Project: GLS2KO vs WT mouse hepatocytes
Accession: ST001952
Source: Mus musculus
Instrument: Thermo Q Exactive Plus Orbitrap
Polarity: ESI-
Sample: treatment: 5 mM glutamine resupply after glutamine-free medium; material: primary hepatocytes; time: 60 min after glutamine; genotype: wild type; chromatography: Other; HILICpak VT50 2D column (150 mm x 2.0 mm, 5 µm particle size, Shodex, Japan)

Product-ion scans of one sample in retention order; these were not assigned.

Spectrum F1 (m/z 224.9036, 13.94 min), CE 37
mz,intensity
126.9054,100
224.9032,2

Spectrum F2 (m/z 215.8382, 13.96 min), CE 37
mz,intensity
215.8384,100
126.9053,45
185.2229,1
62.9127,1

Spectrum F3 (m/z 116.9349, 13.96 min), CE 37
mz,intensity
116.9350,100
73.0298,23

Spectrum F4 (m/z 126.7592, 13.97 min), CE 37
mz,intensity
126.9054,100

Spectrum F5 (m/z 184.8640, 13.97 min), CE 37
mz,intensity
126.9054,100
184.8642,42
130.5885,2
72.8543,2
78.2145,2

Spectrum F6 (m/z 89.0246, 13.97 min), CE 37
mz,intensity
89.0248,100
76.5960,22
52.3525,18

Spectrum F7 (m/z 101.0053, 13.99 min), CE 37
mz,intensity
84.9514,100

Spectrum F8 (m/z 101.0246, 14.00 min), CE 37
mz,intensity
84.9514,100

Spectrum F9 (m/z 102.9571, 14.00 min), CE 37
mz,intensity
59.0139,100

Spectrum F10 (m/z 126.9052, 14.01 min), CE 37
mz,intensity
126.9054,100

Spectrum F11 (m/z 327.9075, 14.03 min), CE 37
mz,intensity
126.9053,100

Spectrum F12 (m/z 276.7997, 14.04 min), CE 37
mz,intensity
126.9053,100
276.8001,94

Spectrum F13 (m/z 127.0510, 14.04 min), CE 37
mz,intensity
126.9054,100

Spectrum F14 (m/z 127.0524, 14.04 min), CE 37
mz,intensity
126.9053,100
127.0495,1

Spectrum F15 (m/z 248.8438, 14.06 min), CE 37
mz,intensity
98.9493,100
248.8442,18
126.9054,11
112.9860,5

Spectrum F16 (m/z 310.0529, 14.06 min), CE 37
mz,intensity
102.0565,100
170.0445,80
126.9054,36
174.0776,31

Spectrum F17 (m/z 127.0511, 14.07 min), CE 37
mz,intensity
126.9054,100

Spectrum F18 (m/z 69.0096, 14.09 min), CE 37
mz,intensity
69.0095,100
54.1898,25

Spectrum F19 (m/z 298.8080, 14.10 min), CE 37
mz,intensity
126.9053,100
72.4276,40
164.8526,22
160.2501,22
78.5723,21
73.8331,21
80.7420,19
195.1178,18

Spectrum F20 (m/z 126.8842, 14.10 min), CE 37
mz,intensity
126.9053,100
127.0488,1

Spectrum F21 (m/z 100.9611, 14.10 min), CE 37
mz,intensity
84.9514,100

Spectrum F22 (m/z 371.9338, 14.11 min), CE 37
mz,intensity
126.9054,100

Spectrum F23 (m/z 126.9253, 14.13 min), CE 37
mz,intensity
126.9054,100

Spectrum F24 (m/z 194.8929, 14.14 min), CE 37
mz,intensity
126.9054,100
194.8934,2

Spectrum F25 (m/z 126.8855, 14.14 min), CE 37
mz,intensity
126.9054,100
127.0500,1

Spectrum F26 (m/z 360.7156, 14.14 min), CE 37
mz,intensity
360.7167,100
126.9052,87
74.7388,7
148.3522,5
54.3658,5
61.1636,5
228.6704,5
56.3788,4

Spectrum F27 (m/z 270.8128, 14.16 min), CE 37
mz,intensity
126.9054,100

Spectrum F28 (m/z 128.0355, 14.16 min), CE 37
mz,intensity
128.0357,100
122.7674,16
74.1955,16
71.1780,14

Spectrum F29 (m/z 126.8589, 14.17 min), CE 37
mz,intensity
126.9053,100

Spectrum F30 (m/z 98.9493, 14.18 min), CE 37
mz,intensity
98.9493,100
82.9543,4

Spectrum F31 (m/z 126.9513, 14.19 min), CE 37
mz,intensity
126.9054,100

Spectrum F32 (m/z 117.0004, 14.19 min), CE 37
mz,intensity
73.0296,100
85.1069,14

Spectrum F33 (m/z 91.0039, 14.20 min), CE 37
mz,intensity
71.6824,100
50.7653,32
61.4441,26
62.7462,23
66.5105,23

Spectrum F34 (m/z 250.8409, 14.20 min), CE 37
mz,intensity
100.9464,100
250.8408,18
126.9056,12

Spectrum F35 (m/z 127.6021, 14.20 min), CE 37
mz,intensity
118.6290,100
52.9343,99
90.7218,84

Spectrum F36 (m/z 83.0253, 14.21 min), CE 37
mz,intensity
83.0252,100
72.2975,9
57.9259,4

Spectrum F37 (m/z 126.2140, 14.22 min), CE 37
mz,intensity
126.2149,100
62.8864,44

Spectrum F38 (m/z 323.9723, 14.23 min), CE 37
mz,intensity
126.9054,100
102.0567,5
190.9992,3
313.2916,3
50.0329,2

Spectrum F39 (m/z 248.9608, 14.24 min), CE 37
mz,intensity
98.9493,100
126.9054,11
112.9860,9

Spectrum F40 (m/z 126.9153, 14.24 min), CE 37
mz,intensity
126.9053,100
127.0498,1

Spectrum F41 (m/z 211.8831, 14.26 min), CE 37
mz,intensity
126.9053,100
72.6231,8
211.8838,6
136.8719,4
83.5276,3
63.2784,3
59.1404,3

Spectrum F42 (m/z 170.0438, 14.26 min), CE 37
mz,intensity
102.0562,100
72.2719,17
73.4039,5
95.6749,4
66.7829,4
133.6048,4
77.8802,4
51.5348,4

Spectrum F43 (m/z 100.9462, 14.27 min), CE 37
mz,intensity
100.9463,100
84.9513,4
71.9800,1

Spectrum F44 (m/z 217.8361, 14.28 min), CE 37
mz,intensity
217.8365,100
126.9051,53
140.9944,3
127.8440,3

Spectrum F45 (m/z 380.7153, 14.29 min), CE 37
mz,intensity
126.9054,100
380.7158,13

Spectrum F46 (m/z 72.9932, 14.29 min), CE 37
mz,intensity
72.9933,100
71.0497,52

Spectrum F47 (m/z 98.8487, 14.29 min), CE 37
mz,intensity
82.9545,100

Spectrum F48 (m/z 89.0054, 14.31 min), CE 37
mz,intensity
52.5095,100
73.7445,99

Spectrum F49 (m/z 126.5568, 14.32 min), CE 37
mz,intensity
126.9053,100
127.0496,1

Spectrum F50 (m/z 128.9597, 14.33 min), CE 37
mz,intensity
71.3964,100
112.9249,31
93.7428,31
95.5337,29
115.1687,25
110.0191,25
124.6107,24
75.4809,22

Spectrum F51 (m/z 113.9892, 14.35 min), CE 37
mz,intensity
100.2963,100
109.5821,97
109.1257,88
80.0164,82

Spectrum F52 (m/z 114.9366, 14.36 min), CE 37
mz,intensity
114.9366,100
72.4140,3
58.5516,2
112.7991,2
61.1979,2

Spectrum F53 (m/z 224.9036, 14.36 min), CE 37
mz,intensity
126.9054,100
224.9044,2

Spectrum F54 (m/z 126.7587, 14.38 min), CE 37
mz,intensity
126.9053,100

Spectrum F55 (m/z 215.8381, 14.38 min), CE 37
mz,intensity
215.8382,100
126.9052,50
123.0773,1
51.0770,1

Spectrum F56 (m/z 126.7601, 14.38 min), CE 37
mz,intensity
126.9053,100
127.0491,1

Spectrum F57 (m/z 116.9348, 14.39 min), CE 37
mz,intensity
116.9349,100
73.0297,44
55.9843,3

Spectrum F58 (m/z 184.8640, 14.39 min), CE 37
mz,intensity
126.9054,100
184.8642,47
173.7897,3
115.8292,2

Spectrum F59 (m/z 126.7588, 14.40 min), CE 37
mz,intensity
126.9054,100

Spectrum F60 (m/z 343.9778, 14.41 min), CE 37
mz,intensity
98.9492,100
73.0336,9
104.3392,6
158.5953,6
51.3210,6
194.5997,6
93.7140,6
65.0306,6
159.4038,6

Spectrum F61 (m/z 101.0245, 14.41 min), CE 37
mz,intensity
84.9514,100

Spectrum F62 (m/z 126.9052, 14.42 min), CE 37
mz,intensity
126.9054,100

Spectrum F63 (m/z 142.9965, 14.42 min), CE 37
mz,intensity
75.0090,100
53.0074,6
112.1453,6
130.0385,6
72.9124,6
133.1137,6
100.0326,6
63.9722,6
95.0775,6
71.8898,6
115.9174,5
111.0895,5
122.0069,5
52.9284,5
59.9201,5
55.0694,5
52.8938,5
